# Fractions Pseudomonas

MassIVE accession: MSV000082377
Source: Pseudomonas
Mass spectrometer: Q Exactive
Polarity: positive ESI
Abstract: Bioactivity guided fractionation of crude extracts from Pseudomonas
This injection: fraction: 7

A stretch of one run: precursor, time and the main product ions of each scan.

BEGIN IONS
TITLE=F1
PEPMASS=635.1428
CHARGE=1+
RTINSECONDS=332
190.032 999
379.056 718
208.043 717
396.083 439
603.118 431
137.005 363
205.043 158
178.032 135
173.071 126
206.048 65
350.094 53
191.040 51
395.067 49
394.067 47
END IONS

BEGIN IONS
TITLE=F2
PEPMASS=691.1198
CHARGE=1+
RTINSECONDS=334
288.038 999
466.071 330
289.046 255
175.086 173
190.032 136
221.074 125
453.039 121
319.986 66
471.049 63
320.989 57
END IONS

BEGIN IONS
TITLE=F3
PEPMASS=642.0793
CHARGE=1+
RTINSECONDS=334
642.081 999
228.009 839
230.024 327
153.127 120
208.043 95
231.141 75
261.079 68
236.860 58
130.035 54
END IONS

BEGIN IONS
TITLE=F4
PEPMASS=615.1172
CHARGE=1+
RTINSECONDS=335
190.032 999
379.056 779
615.118 538
220.043 412
365.042 290
367.037 249
394.066 247
350.096 244
349.027 168
205.043 111
219.059 100
583.094 78
362.095 61
259.052 59
END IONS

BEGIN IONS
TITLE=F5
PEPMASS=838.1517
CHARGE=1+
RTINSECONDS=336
394.067 999
190.032 896
208.042 198
206.027 39
775.548 39
469.782 31
610.290 31
END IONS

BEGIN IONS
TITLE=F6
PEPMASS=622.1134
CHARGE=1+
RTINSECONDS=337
208.042 999
415.078 265
137.005 126
622.113 113
178.032 86
120.044 65
190.032 52
END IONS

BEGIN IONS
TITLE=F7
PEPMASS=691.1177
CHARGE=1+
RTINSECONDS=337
288.038 999
466.071 332
289.046 268
175.086 158
190.032 138
453.039 108
221.074 104
208.043 43
248.020 35
END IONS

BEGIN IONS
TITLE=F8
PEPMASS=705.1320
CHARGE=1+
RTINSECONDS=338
288.038 999
289.046 295
466.071 277
248.021 33
END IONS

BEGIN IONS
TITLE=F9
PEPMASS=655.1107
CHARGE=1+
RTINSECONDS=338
265.040 999
417.057 618
655.111 532
298.020 274
418.065 231
623.085 186
416.049 81
282.000 43
END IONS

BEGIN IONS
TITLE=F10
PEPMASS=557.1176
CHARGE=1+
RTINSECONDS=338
100.021 999
126.037 957
175.087 923
158.009 706
337.050 650
190.032 592
221.074 585
279.062 371
160.025 240
180.047 115
187.086 90
116.983 62
END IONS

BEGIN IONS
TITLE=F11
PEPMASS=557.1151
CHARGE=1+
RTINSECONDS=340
126.037 999
175.086 933
100.021 747
158.009 713
190.032 655
221.074 632
337.050 594
279.062 344
160.025 216
180.047 107
116.983 80
187.087 74
178.033 42
380.134 40
END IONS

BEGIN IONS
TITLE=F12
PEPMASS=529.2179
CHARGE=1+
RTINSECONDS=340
201.102 999
188.094 680
483.231 206
173.071 118
202.110 44
266.156 33
END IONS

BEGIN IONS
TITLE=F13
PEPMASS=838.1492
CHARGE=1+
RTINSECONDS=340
394.068 999
190.032 857
208.043 151
206.027 57
137.005 52
END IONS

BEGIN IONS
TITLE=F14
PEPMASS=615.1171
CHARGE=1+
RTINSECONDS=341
379.057 999
190.032 752
220.042 477
394.068 192
583.090 152
100.022 120
205.042 118
260.020 100
615.116 84
243.057 63
279.061 57
349.025 57
360.081 53
137.005 48
END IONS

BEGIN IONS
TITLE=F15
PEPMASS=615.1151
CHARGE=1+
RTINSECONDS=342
190.032 999
100.021 341
394.068 223
379.056 173
279.061 167
615.118 141
220.043 117
175.086 80
205.043 53
120.044 50
221.074 44
222.058 43
180.048 34
360.080 33
END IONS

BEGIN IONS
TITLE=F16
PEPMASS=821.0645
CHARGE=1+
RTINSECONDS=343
383.052 999
319.987 904
381.037 558
439.024 366
234.005 306
230.027 273
190.031 271
236.020 201
382.039 198
291.991 162
321.982 122
120.045 119
235.999 110
320.989 70
END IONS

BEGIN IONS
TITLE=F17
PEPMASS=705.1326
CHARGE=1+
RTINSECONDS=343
288.038 999
289.046 270
466.071 264
248.020 40
END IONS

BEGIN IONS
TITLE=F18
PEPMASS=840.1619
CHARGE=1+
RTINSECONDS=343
394.068 999
190.032 721
208.043 386
279.038 100
137.005 79
396.066 64
178.032 63
601.102 60
245.050 50
END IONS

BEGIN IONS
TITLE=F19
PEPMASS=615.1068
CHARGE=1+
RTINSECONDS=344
100.021 999
190.032 555
279.062 350
180.048 119
379.057 108
394.067 99
220.043 64
175.086 62
221.074 52
158.009 45
219.059 35
END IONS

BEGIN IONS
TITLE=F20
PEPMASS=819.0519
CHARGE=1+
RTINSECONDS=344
381.036 999
319.987 468
234.004 465
261.999 147
439.023 142
291.991 95
END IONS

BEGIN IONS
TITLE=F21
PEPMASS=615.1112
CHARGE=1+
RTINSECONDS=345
100.021 999
190.032 938
279.062 349
394.067 191
180.048 120
615.117 94
175.087 77
221.074 70
215.997 62
379.057 61
220.043 57
222.059 33
395.037 31
219.059 31
END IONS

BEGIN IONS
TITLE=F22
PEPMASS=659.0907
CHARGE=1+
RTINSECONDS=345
100.021 999
381.036 916
234.004 638
288.037 549
279.061 365
246.003 271
190.032 184
175.086 170
261.998 141
289.045 90
466.069 84
180.048 77
172.785 50
114.966 50
END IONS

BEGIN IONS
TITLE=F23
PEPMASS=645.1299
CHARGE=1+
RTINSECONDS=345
220.043 999
190.032 359
394.067 242
75.044 99
289.046 79
192.048 33
END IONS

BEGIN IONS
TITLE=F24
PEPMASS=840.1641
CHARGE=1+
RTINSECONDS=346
190.032 999
394.067 996
208.042 605
137.005 124
279.038 99
178.033 76
120.044 54
601.101 48
379.057 47
245.051 43
396.080 32
END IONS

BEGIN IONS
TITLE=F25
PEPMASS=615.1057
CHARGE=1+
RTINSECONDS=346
100.022 999
279.061 416
190.032 269
180.048 117
221.075 110
175.086 96
394.068 49
367.036 46
END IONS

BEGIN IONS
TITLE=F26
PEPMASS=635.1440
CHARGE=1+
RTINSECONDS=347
190.032 999
208.043 707
379.057 592
603.118 413
396.083 293
137.005 247
178.032 196
173.071 121
350.097 115
205.042 83
191.040 56
243.058 56
585.106 55
100.022 51
END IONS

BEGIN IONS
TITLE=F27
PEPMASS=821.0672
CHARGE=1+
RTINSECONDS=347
383.053 999
319.987 877
236.020 420
439.023 415
230.027 315
190.032 300
291.991 105
346.185 71
264.014 69
120.044 67
644.307 58
627.830 58
116.982 54
130.880 52
END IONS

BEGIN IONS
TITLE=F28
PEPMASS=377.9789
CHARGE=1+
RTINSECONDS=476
289.009 999
333.990 235
307.019 137
320.999 130
300.001 40
274.994 37
301.007 30
END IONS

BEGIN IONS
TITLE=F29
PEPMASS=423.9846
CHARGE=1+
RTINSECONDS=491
289.009 999
333.987 181
307.019 173
320.999 109
301.009 44
288.977 35
END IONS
